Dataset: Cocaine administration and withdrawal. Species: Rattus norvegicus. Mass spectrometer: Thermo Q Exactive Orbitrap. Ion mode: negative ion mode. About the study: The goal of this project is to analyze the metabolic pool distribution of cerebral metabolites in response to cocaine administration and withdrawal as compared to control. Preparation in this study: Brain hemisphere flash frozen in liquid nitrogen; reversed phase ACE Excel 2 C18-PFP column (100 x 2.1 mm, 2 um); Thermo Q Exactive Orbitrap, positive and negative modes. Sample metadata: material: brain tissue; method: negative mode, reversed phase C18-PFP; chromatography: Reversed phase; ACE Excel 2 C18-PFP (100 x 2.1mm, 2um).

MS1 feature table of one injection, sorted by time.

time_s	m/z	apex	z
39	290.1	2.3e4	-
39	939.0	2.3e4	-
39	481.0	2.3e4	-
39	589.7	2.3e4	-
39	951.7	2.3e4	-
39	527.0	2.3e4	-
39	763.8	2.3e4	-
39	423.8	2.3e4	-
39	760.9	2.3e4	1
39	653.9	2.3e4	-
39	604.2	2.3e4	-
39	937.7	2.2e4	-
39	836.8	2.2e4	-
39	527.9	2.2e4	-
39	826.1	2.2e4	-
39	532.9	2.2e4	-
39	482.8	2.1e4	-
39	661.0	2.1e4	-
39	511.9	2.1e4	-
39	439.8	2.1e4	-
39	828.8	2.1e4	-
39	424.9	2.0e4	-
39	449.0	2.0e4	-
39	482.0	2.0e4	-
39	586.9	2.0e4	-
39	566.9	2.0e4	-
39	691.8	2.0e4	-
39	408.9	2.0e4	-
39	611.9	2.0e4	-
39	895.0	2.0e4	-
39	296.1	1.9e4	-
39	576.0	1.9e4	-
39	870.9	1.9e4	-
39	618.9	1.9e4	-
39	480.0	1.9e4	-
39	199.0	1.9e4	-
39	961.0	1.8e4	-
39	877.9	1.8e4	-
39	450.2	1.8e4	-
39	316.0	1.8e4	-
39	780.7	1.8e4	-
39	447.9	1.7e4	-
39	990.1	1.7e4	-
39	908.5	1.7e4	-
39	973.4	1.7e4	-
39	732.9	1.7e4	-
39	822.8	1.7e4	-
39	534.9	1.7e4	-
39	726.6	1.7e4	-
39	960.1	1.6e4	-
39	256.1	1.5e4	-
39	624.9	1.5e4	-
39	506.0	1.5e4	-
39	485.7	1.5e4	-
39	891.6	1.5e4	-
39	997.9	1.5e4	-
39	738.9	1.5e4	-
39	677.9	1.4e4	-
39	678.8	1.4e4	-
39	465.0	1.4e4	-
39	668.9	1.4e4	-
39	651.6	1.4e4	-
39	641.8	1.3e4	-
39	963.6	1.2e4	-
39	283.1	3.7e4	-
39	415.9	3.4e4	-
39	431.9	3.4e4	-
39	400.1	3.2e4	-
39	694.0	3.2e4	-
39	727.8	3.2e4	-
39	847.8	3.0e4	-
39	702.1	3.0e4	-
39	389.0	2.9e4	-
39	443.8	2.8e4	-
39	328.1	2.6e4	-
39	461.9	2.5e4	-
39	681.3	2.5e4	1
39	456.8	2.5e4	-
39	486.8	2.5e4	-
39	807.4	2.4e4	-
39	420.7	2.3e4	-
39	866.6	2.3e4	-
39	419.1	2.3e4	-
39	927.0	2.3e4	-
39	705.2	2.2e4	-
39	384.0	2.2e4	-
39	625.9	2.1e4	-
39	775.7	2.1e4	-
39	725.7	2.1e4	-
39	823.8	2.1e4	-
39	893.9	2.0e4	-
39	551.0	2.0e4	-
39	671.8	2.0e4	-
39	961.9	1.9e4	-
39	648.7	1.9e4	-
39	662.0	1.8e4	-
39	779.3	1.8e4	-
39	595.1	1.8e4	-
39	855.7	1.8e4	1
39	929.0	1.8e4	-
